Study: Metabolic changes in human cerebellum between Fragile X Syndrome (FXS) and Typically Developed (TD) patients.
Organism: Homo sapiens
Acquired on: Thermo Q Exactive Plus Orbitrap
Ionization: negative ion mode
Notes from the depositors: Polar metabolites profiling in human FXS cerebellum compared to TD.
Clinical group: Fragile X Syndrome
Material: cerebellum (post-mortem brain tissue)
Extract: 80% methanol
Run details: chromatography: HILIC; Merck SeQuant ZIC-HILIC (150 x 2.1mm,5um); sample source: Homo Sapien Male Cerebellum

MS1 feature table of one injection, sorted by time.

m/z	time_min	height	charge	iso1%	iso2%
479.012	8.75	2.1e4	-	-	-
417.022	8.76	9.1e4	-	-	-
418.019	8.76	2.7e4	-	-	-
112.039	8.78	1.9e5	-	-	-
110.984	8.78	1.4e5	-	-	-
351.014	8.78	1.2e5	1	13	23
331.055	8.78	1.0e5	-	-	-
220.974	8.78	4.7e4	-	-	-
169.086	8.78	3.9e4	-	-	-
169.123	8.78	3.3e4	-	-	-
568.032	8.78	2.1e4	-	-	-
514.248	8.78	2.0e4	-	-	-
344.079	8.78	3.5e4	-	-	-
397.115	8.80	5.6e4	1	9	-
135.044	8.80	5.4e4	-	-	-
305.019	8.80	2.6e4	-	-	-
532.085	8.80	2.0e4	-	-	-
377.061	8.80	1.9e4	-	-	-
359.050	8.81	5.4e4	-	-	-
78.958	8.83	1.8e5	-	-	-
411.079	8.83	1.5e5	1	12	-
146.039	8.83	1.4e5	-	-	-
329.112	8.83	8.8e4	-	-	-
97.028	8.83	5.5e4	-	-	-
146.102	8.83	5.3e4	-	-	-
201.965	8.83	4.7e4	-	-	-
427.052	8.83	3.1e4	-	-	-
182.967	8.83	3.0e4	-	-	-
546.050	8.83	2.7e4	-	-	-
516.157	8.83	2.5e4	-	-	-
614.052	8.83	2.1e4	1	32	-
389.097	8.83	8.1e4	1	18	-
377.014	8.83	7.4e4	-	-	-
524.067	8.83	5.1e4	1	30	42
365.058	8.83	3.7e4	-	-	-
379.009	8.83	2.8e4	1	16	-
87.044	8.85	1.4e5	-	-	-
275.964	8.85	1.2e5	-	-	-
572.163	8.85	4.4e4	1	15	-
291.951	8.85	4.3e4	-	-	-
245.062	8.85	4.0e4	-	-	-
592.070	8.85	3.8e4	-	-	-
220.147	8.85	3.2e4	-	-	-
351.094	8.85	2.7e4	-	-	-
100.003	8.85	2.6e4	-	-	-
381.032	8.85	2.5e4	-	-	-
164.954	8.85	2.4e4	-	-	-
574.044	8.85	2.4e4	-	-	-
378.011	8.85	2.6e4	-	-	-
398.996	8.85	2.5e4	-	-	-
157.086	8.87	1.5e5	-	-	-
349.089	8.87	1.2e5	-	-	-
275.971	8.87	9.4e4	-	-	-
267.072	8.87	4.9e4	-	-	-
385.129	8.87	4.4e4	-	-	-
124.050	8.87	4.2e4	-	-	-
213.149	8.87	4.2e4	-	-	-
95.960	8.87	3.0e4	-	-	-
333.014	8.87	2.3e4	-	-	-
532.155	8.88	5.2e4	1	17	-
357.107	8.88	4.8e4	1	10	-
387.045	8.90	7.4e4	-	-	-
301.065	8.90	6.5e4	-	-	-
228.064	8.90	5.3e4	-	-	-
152.011	8.90	4.0e4	-	-	-
393.053	8.90	3.7e4	1	13	10
356.985	8.90	3.2e4	-	-	-
127.039	8.90	2.4e4	-	-	-
500.233	8.90	2.2e4	-	-	-
225.149	8.90	2.1e4	-	-	-
335.003	8.90	1.8e5	1	5	38
510.051	8.90	4.2e4	1	22	66
131.081	8.92	2.0e5	-	-	-
196.022	8.92	1.9e5	-	-	-
129.055	8.92	1.7e5	-	-	-
143.070	8.92	1.4e5	-	-	-
256.963	8.92	6.9e4	-	-	-
122.984	8.92	5.9e4	-	-	-
211.996	8.92	5.6e4	-	-	-
313.959	8.92	5.0e4	1	10	-
109.941	8.92	3.7e4	-	-	-
546.065	8.92	2.7e4	-	-	-
560.029	8.92	2.5e4	-	-	-
568.102	8.92	2.3e4	-	-	-
126.055	8.92	2.0e4	-	-	-
281.212	8.92	2.0e4	-	-	-
627.123	8.93	2.5e4	1	21	-
363.046	8.93	1.9e4	-	-	-
329.060	8.95	1.6e5	-	-	-
120.065	8.95	1.2e5	-	-	-
362.998	8.95	1.1e5	-	-	-
174.062	8.95	9.2e4	-	-	-
206.163	8.95	3.6e4	-	-	-
126.030	8.95	2.7e4	-	-	-
363.996	8.95	2.2e4	-	-	-
538.046	8.95	2.1e4	-	-	-
379.089	8.95	1.9e4	-	-	-
364.993	8.95	4.0e4	1	12	-
345.034	8.95	3.1e4	-	-	-
496.036	8.95	3.1e4	-	-	-
136.051	8.97	1.2e5	-	-	-
300.049	8.97	1.1e5	1	17	-
131.034	8.97	9.6e4	-	-	-
91.029	8.97	9.2e4	-	-	-
163.062	8.97	8.7e4	-	-	-
122.035	8.97	7.5e4	-	-	-
159.066	8.97	7.1e4	-	-	-
124.050	8.97	6.6e4	-	-	-
209.953	8.97	5.9e4	-	-	-
105.045	8.97	5.6e4	-	-	-
95.024	8.97	5.5e4	-	-	-
154.061	8.97	5.4e4	-	-	-
143.959	8.97	5.0e4	-	-	-
97.039	8.97	4.6e4	-	-	-
100.039	8.97	4.3e4	-	-	-
94.029	8.97	3.7e4	-	-	-
384.980	8.97	3.5e4	-	-	-
110.024	8.97	2.6e4	-	-	-
228.976	8.97	2.4e4	-	-	-
343.118	8.97	2.2e4	-	-	-
420.913	8.97	2.0e4	-	-	-
558.065	8.97	8.2e4	-	-	-
322.983	8.97	6.4e4	1	17	-
436.145	8.97	4.2e4	-	-	-
320.988	8.99	1.8e5	-	-	-
162.957	8.99	8.1e4	-	-	-
233.955	8.99	4.1e4	-	-	-
428.072	8.99	3.2e4	-	-	-
229.961	8.99	3.1e4	-	-	-
175.024	8.99	2.8e4	-	-	-
113.034	8.99	2.6e4	-	-	-
115.050	8.99	2.2e4	-	-	-
351.042	8.99	2.2e4	-	-	-
100.003	8.99	2.2e4	-	-	-
303.024	8.99	2.1e4	-	-	-
270.216	8.99	2.1e4	-	-	-
371.016	8.99	1.9e4	-	-	-
236.015	8.99	1.9e4	-	-	-
315.096	8.99	1.9e4	-	-	-
287.050	9.00	8.5e4	1	7	-
342.969	9.00	5.1e4	-	-	-
321.984	9.00	1.9e4	-	-	-
115.039	9.02	1.7e5	-	-	-
143.975	9.02	1.5e5	-	-	-
272.054	9.02	7.2e4	1	14	-
194.004	9.02	4.5e4	-	-	-
232.955	9.02	4.3e4	-	-	-
125.964	9.02	4.2e4	-	-	-
240.112	9.02	3.9e4	-	-	-
111.019	9.02	3.8e4	-	-	-
113.023	9.02	3.5e4	-	-	-
334.126	9.02	3.0e4	1	15	-
259.018	9.02	2.7e4	-	-	-
126.055	9.02	2.7e4	-	-	-
99.044	9.02	2.7e4	-	-	-
344.965	9.02	2.3e4	-	-	-
559.068	9.02	2.3e4	-	-	-
186.040	9.02	2.1e4	-	-	-
337.078	9.02	2.1e4	-	-	-
164.954	9.02	2.0e4	-	-	-
91.029	9.04	6.4e4	-	-	-
261.097	9.04	6.3e4	1	25	-
217.083	9.04	5.6e4	-	-	-
169.985	9.04	5.3e4	-	-	-
394.135	9.04	4.3e4	1	31	-
162.066	9.04	3.3e4	-	-	-
195.050	9.04	2.8e4	-	-	-
116.923	9.04	2.7e4	-	-	-
134.035	9.04	2.7e4	-	-	-
305.886	9.04	2.7e4	-	-	-
216.013	9.04	2.5e4	-	-	-
172.142	9.04	2.2e4	-	-	-
277.071	9.04	2.0e4	-	-	-
209.978	9.04	1.9e4	-	-	-
287.906	9.04	1.9e4	-	-	-
293.914	9.04	1.9e4	-	-	-
676.093	9.05	2.1e4	1	43	-
237.871	9.07	1.3e5	-	-	-
171.006	9.07	5.8e4	-	-	-
271.948	9.07	3.7e4	-	-	-
227.165	9.07	3.0e4	-	-	-
271.933	9.07	3.0e4	-	-	-
151.039	9.07	2.4e4	-	-	-
328.017	9.07	2.4e4	-	-	-
301.089	9.07	2.0e4	-	-	-
133.065	9.07	1.9e4	-	-	-
242.873	9.07	7.1e4	-	-	-
337.797	9.07	2.4e4	-	-	-
240.871	9.09	1.8e5	-	-	-
143.915	9.09	1.4e5	-	-	-
238.870	9.09	1.3e5	-	-	-
146.965	9.09	1.1e5	-	-	-
372.963	9.09	7.9e4	1	17	-
229.012	9.09	3.3e4	-	-	-
254.015	9.09	2.5e4	-	-	-
200.173	9.09	2.3e4	-	-	-
126.030	9.09	2.0e4	-	-	-
234.872	9.10	1.2e5	-	-	-
236.870	9.10	6.9e4	-	-	-
234.839	9.12	3.3e4	-	-	-
